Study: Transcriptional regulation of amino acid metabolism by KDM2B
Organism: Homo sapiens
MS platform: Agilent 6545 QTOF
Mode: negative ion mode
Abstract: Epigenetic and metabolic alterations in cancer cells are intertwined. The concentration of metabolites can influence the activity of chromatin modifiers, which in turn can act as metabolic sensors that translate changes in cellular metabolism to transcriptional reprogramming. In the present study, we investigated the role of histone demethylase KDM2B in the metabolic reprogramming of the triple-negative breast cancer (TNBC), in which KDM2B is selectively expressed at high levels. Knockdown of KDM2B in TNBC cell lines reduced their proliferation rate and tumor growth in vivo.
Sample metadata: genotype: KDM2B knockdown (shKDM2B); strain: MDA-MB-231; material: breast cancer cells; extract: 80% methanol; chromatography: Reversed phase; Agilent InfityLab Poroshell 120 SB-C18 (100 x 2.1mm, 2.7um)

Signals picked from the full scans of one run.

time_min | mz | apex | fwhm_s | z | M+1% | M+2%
1.08 | 917.838 | 2.8e5 | 3 | - | - | -
1.08 | 929.837 | 2.4e5 | 2 | - | - | -
1.08 | 754.885 | 2.4e5 | 3 | - | - | -
1.08 | 951.832 | 2.3e5 | 3 | - | - | -
1.08 | 782.365 | 2.3e5 | 3 | - | - | -
1.08 | 831.833 | 1.8e5 | 3 | - | - | -
1.08 | 759.869 | 1.8e5 | 3 | - | - | -
1.08 | 637.897 | 1.5e5 | 2 | - | - | -
1.08 | 971.817 | 1.5e5 | 2 | 1 | 74 | -
1.08 | 705.885 | 1.4e5 | 3 | - | - | -
1.08 | 903.831 | 1.4e5 | 3 | - | - | -
1.08 | 665.874 | 1.3e5 | 3 | - | - | -
1.08 | 620.848 | 1.3e5 | 4 | - | - | -
1.08 | 196.946 | 1.2e5 | 3 | - | - | -
1.08 | 869.836 | 1.2e5 | 3 | - | - | -
1.08 | 1160.778 | 9.7e4 | 4 | - | - | -
1.08 | 937.825 | 9.6e4 | 3 | - | - | -
1.08 | 847.843 | 9.4e4 | 5 | - | - | -
1.08 | 1058.792 | 6.5e4 | 3 | - | - | -
1.09 | 128.958 | 3.6e5 | 3 | - | - | -
1.09 | 761.846 | 3.3e5 | 3 | - | - | -
1.09 | 712.841 | 1.5e5 | 4 | - | - | -
1.17 | 523.632 | 3.4e5 | 4 | - | - | -
1.17 | 610.569 | 2.4e5 | 3 | - | - | -
1.17 | 441.719 | 1.8e5 | 3 | - | - | -
1.17 | 669.525 | 1.8e5 | 3 | - | - | -
1.17 | 583.589 | 1.7e5 | 3 | - | - | -
1.17 | 807.429 | 1.4e5 | 3 | - | - | -
1.17 | 732.508 | 1.2e5 | 3 | - | - | -
1.17 | 579.594 | 1.1e5 | 3 | - | - | -
1.17 | 436.718 | 9.7e4 | 5 | - | - | -
1.18 | 379.743 | 3.3e5 | 3 | - | - | -
1.18 | 686.539 | 3.2e5 | 3 | - | - | -
1.18 | 812.395 | 3.1e5 | 3 | - | - | -
1.18 | 660.549 | 3.1e5 | 4 | - | - | -
1.18 | 380.741 | 3.0e5 | 4 | - | - | -
1.18 | 552.612 | 2.9e5 | 3 | - | - | -
1.18 | 381.739 | 2.7e5 | 3 | - | - | -
1.18 | 553.611 | 2.7e5 | 4 | - | - | -
1.18 | 542.630 | 2.6e5 | 3 | - | - | -
1.18 | 806.450 | 2.5e5 | 3 | - | - | -
1.18 | 378.744 | 2.4e5 | 3 | - | - | -
1.18 | 600.592 | 2.4e5 | 4 | - | - | -
1.18 | 581.591 | 2.3e5 | 4 | - | - | -
1.18 | 634.527 | 2.2e5 | 3 | - | - | -
1.18 | 611.568 | 2.1e5 | 3 | - | - | -
1.18 | 684.544 | 1.9e5 | 3 | - | - | -
1.18 | 720.501 | 1.9e5 | 3 | - | - | -
1.18 | 426.714 | 1.7e5 | 5 | - | - | -
1.18 | 612.566 | 1.7e5 | 3 | - | - | -
1.18 | 719.498 | 1.7e5 | 3 | - | - | -
1.18 | 692.485 | 1.7e5 | 3 | - | - | -
1.18 | 658.552 | 1.5e5 | 3 | - | - | -
1.18 | 727.485 | 1.0e5 | 3 | - | - | -
1.18 | 836.416 | 1.0e5 | 3 | - | - | -
1.19 | 603.581 | 3.5e5 | 3 | - | - | -
1.19 | 602.587 | 3.5e5 | 3 | - | - | -
1.19 | 694.480 | 3.2e5 | 3 | - | - | -
1.19 | 662.542 | 3.1e5 | 3 | - | - | -
1.19 | 494.653 | 3.1e5 | 3 | - | - | -
1.19 | 702.536 | 3.0e5 | 5 | - | - | -
1.19 | 601.583 | 3.0e5 | 3 | - | - | -
1.19 | 790.431 | 3.0e5 | 3 | - | - | -
1.19 | 414.736 | 2.9e5 | 3 | - | - | -
1.19 | 551.612 | 2.9e5 | 3 | - | - | -
1.19 | 736.467 | 2.7e5 | 3 | - | - | -
1.19 | 367.753 | 2.7e5 | 4 | - | - | -
1.19 | 674.511 | 2.6e5 | 3 | - | - | -
1.19 | 604.584 | 2.5e5 | 3 | - | - | -
1.19 | 647.530 | 2.5e5 | 3 | - | - | -
1.19 | 495.652 | 2.3e5 | 3 | - | - | -
1.19 | 649.526 | 2.2e5 | 3 | - | - | -
1.19 | 532.612 | 2.1e5 | 3 | - | - | -
1.19 | 704.533 | 2.1e5 | 3 | - | - | -
1.19 | 700.536 | 2.0e5 | 3 | - | - | -
1.19 | 499.678 | 1.9e5 | 3 | - | - | -
1.19 | 696.477 | 1.9e5 | 3 | - | - | -
1.19 | 173.104 | 1.8e5 | 3 | - | - | -
1.19 | 682.498 | 1.8e5 | 3 | - | - | -
1.19 | 614.556 | 1.8e5 | 3 | - | - | -
1.19 | 591.568 | 1.7e5 | 3 | - | - | -
1.19 | 735.468 | 1.7e5 | 3 | - | - | -
1.19 | 858.420 | 1.6e5 | 3 | - | - | -
1.19 | 376.897 | 1.5e5 | 3 | - | - | -
1.19 | 661.537 | 1.5e5 | 3 | - | - | -
1.19 | 351.761 | 1.4e5 | 4 | - | - | -
1.19 | 633.560 | 1.3e5 | 3 | - | - | -
1.19 | 571.605 | 1.3e5 | 3 | - | - | -
1.19 | 424.718 | 1.2e5 | 3 | - | - | -
1.19 | 788.438 | 1.2e5 | 3 | - | - | -
1.19 | 776.461 | 1.2e5 | 3 | - | - | -
1.19 | 757.464 | 1.1e5 | 3 | - | - | -
1.19 | 425.712 | 1.1e5 | 4 | - | - | -
1.19 | 547.619 | 1.0e5 | 3 | - | - | -
1.19 | 760.491 | 1.0e5 | 3 | - | - | -
1.20 | 429.729 | 3.1e5 | 7 | - | - | -
1.20 | 496.809 | 3.1e5 | 2 | - | - | -
1.20 | 405.717 | 2.7e5 | 4 | - | - | -
1.20 | 176.009 | 2.7e5 | 4 | - | - | -
1.20 | 622.741 | 2.6e5 | 3 | - | - | -
1.20 | 451.867 | 2.6e5 | 3 | - | - | -
1.20 | 297.883 | 2.4e5 | 4 | - | - | -
1.20 | 856.424 | 2.3e5 | 2 | - | - | -
1.20 | 564.782 | 2.2e5 | 3 | - | - | -
1.20 | 557.636 | 2.2e5 | 4 | - | - | -
1.20 | 449.870 | 2.0e5 | 4 | - | - | -
1.20 | 378.894 | 1.9e5 | 3 | - | - | -
1.20 | 509.825 | 1.8e5 | 4 | - | - | -
1.20 | 555.638 | 1.7e5 | 5 | - | - | -
1.20 | 238.863 | 1.7e5 | 5 | - | - | -
1.20 | 395.733 | 1.6e5 | 4 | - | - | -
1.20 | 355.842 | 1.5e5 | 4 | - | - | -
1.22 | 183.035 | 3.6e5 | 3 | - | - | -
1.22 | 335.950 | 3.5e5 | 4 | - | - | -
1.22 | 333.953 | 3.5e5 | 4 | - | - | -
1.22 | 319.922 | 3.3e5 | 4 | - | - | -
1.22 | 321.919 | 3.2e5 | 4 | - | - | -
1.22 | 459.819 | 3.2e5 | 3 | - | - | -
1.22 | 239.925 | 3.0e5 | 3 | - | - | -
1.22 | 521.819 | 3.0e5 | 3 | - | - | -
1.22 | 183.962 | 2.7e5 | 4 | - | - | -
1.22 | 513.867 | 2.7e5 | 2 | - | - | -
1.22 | 382.935 | 2.6e5 | 3 | - | - | -
1.22 | 440.894 | 2.6e5 | 3 | - | - | -
1.22 | 299.880 | 2.5e5 | 3 | - | - | -
1.22 | 455.909 | 2.4e5 | 3 | - | - | -
1.22 | 175.024 | 2.2e5 | 3 | - | - | -
1.22 | 519.822 | 2.2e5 | 3 | - | - | -
1.22 | 242.052 | 2.2e5 | 5 | - | - | -
1.22 | 457.822 | 2.0e5 | 3 | - | - | -
1.22 | 498.853 | 1.8e5 | 3 | - | - | -
1.22 | 241.922 | 1.6e5 | 3 | - | - | -
1.22 | 579.778 | 1.5e5 | 3 | - | - | -
1.22 | 189.988 | 1.4e5 | 4 | - | - | -
1.22 | 131.045 | 1.2e5 | 3 | - | - | -
1.23 | 383.919 | 3.6e5 | 3 | - | - | -
1.23 | 196.842 | 3.6e5 | 5 | - | - | -
1.23 | 337.995 | 3.0e5 | 3 | - | - | -
1.23 | 414.784 | 3.0e5 | 3 | - | - | -
1.23 | 230.858 | 2.9e5 | 4 | - | - | -
1.23 | 510.865 | 2.5e5 | 4 | - | - | -
1.23 | 397.950 | 2.4e5 | 3 | - | - | -
1.23 | 354.073 | 2.2e5 | 3 | - | - | -
1.23 | 301.925 | 2.2e5 | 3 | - | - | -
1.23 | 342.875 | 2.2e5 | 5 | - | - | -
1.23 | 286.060 | 2.2e5 | 3 | - | - | -
1.23 | 457.954 | 2.1e5 | 3 | - | - | -
1.23 | 523.864 | 1.9e5 | 3 | - | - | -
1.23 | 221.983 | 1.8e5 | 3 | - | - | -
1.23 | 508.868 | 1.7e5 | 3 | - | - | -
1.23 | 442.938 | 1.7e5 | 3 | - | - | -
1.23 | 439.882 | 1.6e5 | 3 | - | - | -
1.23 | 214.048 | 1.6e5 | 4 | - | - | -
1.23 | 373.971 | 1.3e5 | 3 | - | - | -
1.23 | 174.087 | 9.8e4 | 3 | - | - | -
1.24 | 343.091 | 3.6e5 | 5 | - | - | -
1.24 | 395.097 | 3.6e5 | 3 | - | - | -
1.24 | 394.947 | 3.6e5 | 3 | - | - | -
1.24 | 570.721 | 3.4e5 | 3 | - | - | -
1.24 | 505.923 | 3.3e5 | 2 | - | - | -
1.24 | 138.913 | 3.3e5 | 6 | - | - | -
1.24 | 483.941 | 3.1e5 | 3 | - | - | -
1.24 | 348.820 | 3.1e5 | 4 | - | - | -
1.24 | 450.909 | 3.1e5 | 4 | - | - | -
1.24 | 572.764 | 2.9e5 | 3 | - | - | -
1.24 | 256.876 | 2.8e5 | 4 | - | - | -
1.24 | 316.013 | 2.7e5 | 3 | - | - | -
1.24 | 325.961 | 2.6e5 | 3 | - | - | -
1.24 | 574.760 | 2.5e5 | 3 | - | - | -
1.24 | 512.910 | 2.4e5 | 3 | - | - | -
1.24 | 378.013 | 2.3e5 | 3 | - | - | -
1.24 | 534.743 | 2.3e5 | 4 | - | - | -
1.24 | 207.044 | 2.3e5 | 3 | - | - | -
1.24 | 294.069 | 2.2e5 | 3 | - | - | -
1.24 | 306.968 | 2.2e5 | 4 | - | - | -
1.24 | 632.721 | 2.2e5 | 3 | - | - | -
1.24 | 474.787 | 1.9e5 | 3 | - | - | -
1.24 | 634.765 | 1.9e5 | 3 | - | - | -
1.24 | 416.828 | 1.8e5 | 3 | - | - | -
1.24 | 516.803 | 1.8e5 | 3 | - | - | -
1.24 | 193.034 | 1.7e5 | 5 | - | - | -
1.24 | 356.825 | 1.7e5 | 3 | - | - | -
1.24 | 435.972 | 1.6e5 | 3 | - | - | -
1.24 | 189.034 | 1.5e5 | 6 | - | - | -
1.24 | 574.911 | 1.5e5 | 3 | - | - | -
1.24 | 350.031 | 1.5e5 | 5 | - | - | -
1.24 | 585.867 | 1.4e5 | 4 | - | - | -
1.24 | 594.748 | 1.4e5 | 3 | - | - | -
1.24 | 476.784 | 1.4e5 | 3 | - | - | -
1.24 | 501.881 | 1.3e5 | 3 | - | - | -
1.24 | 563.882 | 1.3e5 | 3 | - | - | -
1.24 | 478.827 | 1.2e5 | 2 | - | - | -
1.24 | 284.916 | 1.2e5 | 3 | - | - | -
1.24 | 426.782 | 1.2e5 | 3 | - | - | -
1.24 | 699.740 | 1.1e5 | 6 | - | - | -
1.24 | 163.024 | 1.1e5 | 4 | - | - | -
1.24 | 427.074 | 9.5e4 | 3 | - | - | -
1.25 | 290.861 | 2.9e5 | 3 | - | - | -
1.25 | 232.902 | 2.5e5 | 4 | - | - | -
1.25 | 172.898 | 2.3e5 | 5 | - | - | -
1.25 | 532.842 | 2.2e5 | 3 | - | - | -
1.25 | 516.950 | 2.2e5 | 3 | - | - | -
1.25 | 365.073 | 1.6e5 | 4 | - | - | -
1.25 | 696.763 | 1.5e5 | 3 | - | - | -
1.25 | 152.001 | 1.4e5 | 4 | - | - | -
1.25 | 405.092 | 1.3e5 | 3 | - | - | -
1.25 | 492.824 | 1.2e5 | 4 | - | - | -
1.25 | 428.058 | 1.0e5 | 5 | - | - | -
1.25 | 428.778 | 9.2e4 | 4 | - | - | -
1.25 | 641.780 | 8.6e4 | 5 | - | - | -
1.26 | 300.049 | 3.0e5 | 6 | - | - | -
1.26 | 199.018 | 2.5e5 | 5 | - | - | -
1.26 | 366.057 | 1.7e5 | 5 | - | - | -
1.26 | 318.042 | 1.7e5 | 3 | - | - | -
1.26 | 212.023 | 1.6e5 | 6 | - | - | -
1.26 | 406.076 | 1.6e5 | 5 | - | - | -
1.26 | 282.065 | 1.5e5 | 5 | - | - | -
1.26 | 345.089 | 1.2e5 | 3 | - | - | -
1.26 | 523.078 | 1.0e5 | 5 | - | - | -
1.27 | 233.078 | 3.3e5 | 5 | - | - | -
1.27 | 347.998 | 3.0e5 | 3 | - | - | -
1.27 | 377.086 | 2.1e5 | 6 | - | - | -
1.27 | 195.992 | 1.5e5 | 3 | - | - | -
1.27 | 867.974 | 1.3e5 | 4 | - | - | -
1.27 | 540.431 | 1.2e5 | 5 | - | - | -
1.27 | 525.916 | 1.1e5 | 3 | - | - | -
1.27 | 824.010 | 1.1e5 | 4 | - | - | -
1.27 | 639.790 | 9.0e4 | 3 | - | - | -
1.27 | 480.451 | 8.7e4 | 8 | - | - | -
1.27 | 365.938 | 7.5e4 | 3 | - | - | -
1.27 | 806.976 | 6.5e4 | 5 | - | - | -
1.27 | 226.949 | 5.8e4 | 7 | - | - | -
1.27 | 162.048 | 5.6e4 | 4 | - | - | -
1.27 | 706.991 | 5.5e4 | 6 | - | - | -
1.27 | 925.935 | 4.6e4 | 6 | - | - | -
1.28 | 463.915 | 2.6e5 | 3 | - | - | -
1.28 | 285.998 | 2.6e5 | 3 | - | - | -
1.28 | 345.954 | 2.5e5 | 3 | - | - | -
1.28 | 281.956 | 2.3e5 | 3 | - | - | -
1.28 | 188.020 | 1.8e5 | 4 | - | - | -
1.28 | 459.875 | 1.8e5 | 3 | - | - | -
1.28 | 521.874 | 1.8e5 | 3 | - | - | -
1.28 | 307.980 | 1.5e5 | 4 | - | - | -
1.28 | 245.979 | 1.4e5 | 4 | - | - | -
1.28 | 465.914 | 1.4e5 | 3 | - | - | -
1.28 | 704.052 | 1.4e5 | 5 | - | - | -
1.28 | 305.935 | 1.1e5 | 4 | - | - | -
1.28 | 581.831 | 1.1e5 | 3 | - | - | -
1.28 | 457.830 | 1.0e5 | 3 | - | - | -
1.28 | 510.430 | 9.3e4 | 8 | - | - | -
1.28 | 116.034 | 8.9e4 | 10 | - | - | -
1.28 | 511.451 | 7.8e4 | 6 | - | - | -
1.28 | 287.052 | 7.4e4 | 7 | - | - | -
1.28 | 509.430 | 7.1e4 | 4 | - | - | -
1.28 | 599.389 | 6.1e4 | 4 | - | - | -
1.28 | 309.977 | 4.3e4 | 4 | - | - | -
1.30 | 201.801 | 2.4e5 | 5 | - | - | -
1.30 | 283.079 | 1.9e5 | 5 | - | - | -
1.30 | 306.041 | 1.7e5 | 5 | - | - | -
1.30 | 759.127 | 1.4e5 | 4 | - | - | -
1.30 | 344.075 | 1.3e5 | 6 | - | - | -
1.30 | 845.994 | 9.0e4 | 5 | - | - | -
1.30 | 222.007 | 7.7e4 | 3 | - | - | -
1.30 | 479.429 | 7.6e4 | 7 | - | - | -
1.30 | 515.789 | 7.4e4 | 3 | - | - | -
1.30 | 376.018 | 7.0e4 | 3 | - | - | -
1.30 | 570.409 | 6.1e4 | 6 | - | - | -
1.30 | 458.948 | 5.6e4 | 5 | - | - | -
1.30 | 198.025 | 4.9e4 | 6 | - | - | -
1.31 | 191.019 | 1.9e5 | 6 | - | - | -
1.31 | 318.059 | 1.5e5 | 3 | - | - | -
1.31 | 193.815 | 1.0e5 | 5 | - | - | -
1.31 | 406.732 | 9.5e4 | 5 | - | - | -
1.31 | 564.633 | 8.6e4 | 6 | - | - | -
1.31 | 158.846 | 7.5e4 | 6 | - | - | -
1.31 | 568.389 | 6.9e4 | 8 | - | - | -
1.31 | 267.963 | 6.7e4 | 5 | - | - | -
1.31 | 269.055 | 4.9e4 | 9 | - | - | -
1.31 | 167.836 | 4.6e4 | 3 | - | - | -
1.31 | 626.347 | 4.3e4 | 4 | - | - | -
1.32 | 149.044 | 2.9e5 | 7 | - | - | -
1.32 | 444.674 | 2.1e5 | 6 | - | - | -
1.32 | 805.976 | 1.9e5 | 9 | - | - | -
1.32 | 274.105 | 1.9e5 | 7 | - | - | -
1.32 | 425.081 | 1.9e5 | 6 | - | - | -
1.32 | 234.992 | 1.8e5 | 3 | - | - | -
1.32 | 506.674 | 1.5e5 | 6 | - | - | -
1.32 | 863.933 | 1.2e5 | 8 | - | - | -
1.32 | 114.055 | 1.2e5 | 10 | - | - | -
1.32 | 470.698 | 1.0e5 | 5 | - | - | -
1.32 | 522.954 | 9.8e4 | 8 | - | - | -
1.32 | 538.387 | 8.5e4 | 6 | - | - | -
1.32 | 294.949 | 7.5e4 | 3 | - | - | -
1.32 | 224.933 | 6.5e4 | 5 | - | - | -
1.32 | 717.018 | 6.3e4 | 5 | - | - | -
1.32 | 209.023 | 6.3e4 | 3 | - | - | -
1.32 | 584.619 | 5.8e4 | 4 | - | - | -
1.32 | 522.649 | 4.2e4 | 5 | - | - | -
1.33 | 205.839 | 1.2e5 | 7 | - | - | -
1.33 | 539.410 | 1.0e5 | 8 | - | - | -
1.33 | 207.836 | 9.7e4 | 7 | - | - | -
1.33 | 440.681 | 9.7e4 | 6 | - | - | -
1.33 | 447.063 | 8.6e4 | 4 | - | - | -
1.33 | 528.657 | 7.5e4 | 6 | - | - | -
1.33 | 380.016 | 7.2e4 | 6 | - | - | -
1.33 | 236.989 | 6.0e4 | 3 | - | - | -
1.33 | 644.575 | 5.5e4 | 4 | - | - | -
1.33 | 428.731 | 5.3e4 | 5 | - | - | -
1.33 | 607.336 | 4.5e4 | 5 | - | - | -
1.33 | 576.566 | 3.9e4 | 6 | - | - | -
1.33 | 397.730 | 3.9e4 | 3 | - | - | -
1.33 | 555.637 | 3.9e4 | 4 | - | - | -
1.34 | 221.060 | 8.0e4 | 3 | - | - | -
1.34 | 348.772 | 7.3e4 | 3 | - | - | -
1.34 | 418.930 | 5.6e4 | 6 | - | - | -
1.34 | 172.829 | 5.5e4 | 4 | - | - | -
1.34 | 499.676 | 4.4e4 | 4 | - | - | -
1.34 | 602.895 | 3.7e4 | 3 | - | - | -
1.35 | 261.073 | 3.2e5 | 6 | - | - | -
1.35 | 89.023 | 2.3e5 | 10 | - | - | -
1.35 | 360.971 | 1.4e5 | 8 | - | - | -
1.35 | 140.912 | 1.0e5 | 10 | - | - | -
1.35 | 562.590 | 9.9e4 | 6 | - | - | -
1.35 | 537.388 | 9.6e4 | 6 | - | - | -
1.35 | 409.076 | 9.0e4 | 6 | - | - | -
1.35 | 861.888 | 8.6e4 | 6 | - | - | -
1.35 | 526.659 | 8.2e4 | 7 | - | - | -
1.35 | 566.368 | 8.1e4 | 6 | - | - | -
1.35 | 536.366 | 7.7e4 | 6 | - | - | -
1.35 | 478.432 | 5.5e4 | 7 | - | - | -
1.35 | 506.388 | 5.4e4 | 4 | - | - | -
1.35 | 439.721 | 5.1e4 | 3 | - | - | -
1.35 | 535.368 | 4.9e4 | 4 | - | - | -
1.35 | 467.034 | 4.7e4 | 6 | - | - | -
1.35 | 577.359 | 4.6e4 | 5 | - | - | -
1.35 | 919.849 | 4.6e4 | 4 | - | - | -
1.35 | 515.646 | 4.4e4 | 4 | - | - | -
1.35 | 819.904 | 4.1e4 | 4 | - | - | -
1.35 | 477.409 | 3.8e4 | 4 | - | - | -
1.35 | 486.668 | 3.7e4 | 3 | - | - | -
1.35 | 209.833 | 3.5e4 | 3 | - | - | -
1.37 | 743.974 | 3.5e5 | 8 | 1 | 28 | 63
1.37 | 801.933 | 1.6e5 | 8 | 1 | 35 | 100
1.37 | 405.033 | 1.6e5 | 4 | - | - | -
1.37 | 424.978 | 1.4e5 | 20 | - | - | -
1.37 | 336.788 | 1.3e5 | 3 | - | - | -
1.37 | 357.105 | 1.2e5 | 4 | - | - | -
1.37 | 482.936 | 1.1e5 | 9 | - | - | -
1.37 | 628.558 | 1.0e5 | 3 | - | - | -
1.37 | 407.032 | 9.7e4 | 5 | - | - | -
1.37 | 657.037 | 9.3e4 | 6 | 2 | 41 | -
1.37 | 338.786 | 8.3e4 | 4 | - | - | -
1.37 | 508.409 | 8.1e4 | 8 | - | - | -
1.37 | 460.954 | 8.1e4 | 22 | - | - | -
1.37 | 567.366 | 7.7e4 | 4 | - | - | -
1.37 | 656.076 | 7.6e4 | 7 | - | - | -
1.37 | 707.997 | 6.7e4 | 5 | - | - | -
1.37 | 859.893 | 6.6e4 | 7 | - | - | -
1.37 | 578.357 | 6.3e4 | 4 | - | - | -
1.37 | 400.692 | 5.9e4 | 6 | - | - | -
1.37 | 644.990 | 5.4e4 | 14 | - | - | -
1.37 | 462.994 | 5.4e4 | 3 | - | - | -
1.37 | 594.325 | 5.0e4 | 4 | - | - | -
1.37 | 688.538 | 4.8e4 | 4 | - | - | -
1.37 | 428.142 | 3.7e4 | 3 | - | - | -
1.38 | 418.113 | 2.2e5 | 5 | - | - | -
1.38 | 587.030 | 1.7e5 | 18 | - | - | -
1.38 | 201.053 | 1.3e5 | 3 | - | - | -
1.38 | 566.052 | 1.3e5 | 20 | - | - | -
1.38 | 696.045 | 6.6e4 | 8 | - | - | -
1.38 | 420.110 | 6.5e4 | 4 | - | - | -
1.38 | 540.895 | 5.5e4 | 6 | - | - | -
1.38 | 742.220 | 5.2e4 | 3 | - | - | -
1.38 | 115.039 | 5.0e4 | 7 | - | - | -
1.39 | 247.094 | 2.2e5 | 4 | - | - | -
1.39 | 379.083 | 1.6e5 | 3 | - | - | -
1.39 | 162.040 | 1.5e5 | 4 | - | - | -
1.39 | 589.005 | 9.9e4 | 3 | - | - | -
1.39 | 470.983 | 7.4e4 | 20 | - | - | -
1.39 | 539.140 | 5.8e4 | 6 | - | - | -
1.39 | 306.920 | 5.6e4 | 3 | - | - | -
1.39 | 723.830 | 4.9e4 | 11 | - | - | -
1.39 | 437.041 | 4.5e4 | 3 | - | - | -
1.40 | 236.023 | 3.6e5 | 5 | - | - | -
1.40 | 538.032 | 2.4e5 | 3 | 2 | 49 | -
1.40 | 580.167 | 2.4e5 | 4 | 1 | 37 | 33
1.40 | 189.020 | 2.3e5 | 3 | - | - | -
1.40 | 623.879 | 2.0e5 | 3 | - | - | -
1.40 | 578.015 | 1.5e5 | 6 | 2 | 35 | -
1.40 | 669.912 | 1.3e5 | 11 | - | - | -
1.40 | 326.065 | 1.2e5 | 3 | - | - | -
1.40 | 387.114 | 1.1e5 | 4 | - | - | -
1.40 | 162.977 | 1.1e5 | 12 | - | - | -
1.40 | 685.878 | 7.0e4 | 5 | - | - | -
1.40 | 601.010 | 5.4e4 | 6 | - | - | -
1.40 | 679.839 | 5.4e4 | 6 | - | - | -
1.40 | 318.094 | 5.4e4 | 3 | - | - | -
1.40 | 590.196 | 5.3e4 | 3 | - | - | -
1.41 | 565.920 | 3.4e5 | 4 | - | - | -
1.41 | 477.985 | 2.8e5 | 3 | - | - | -
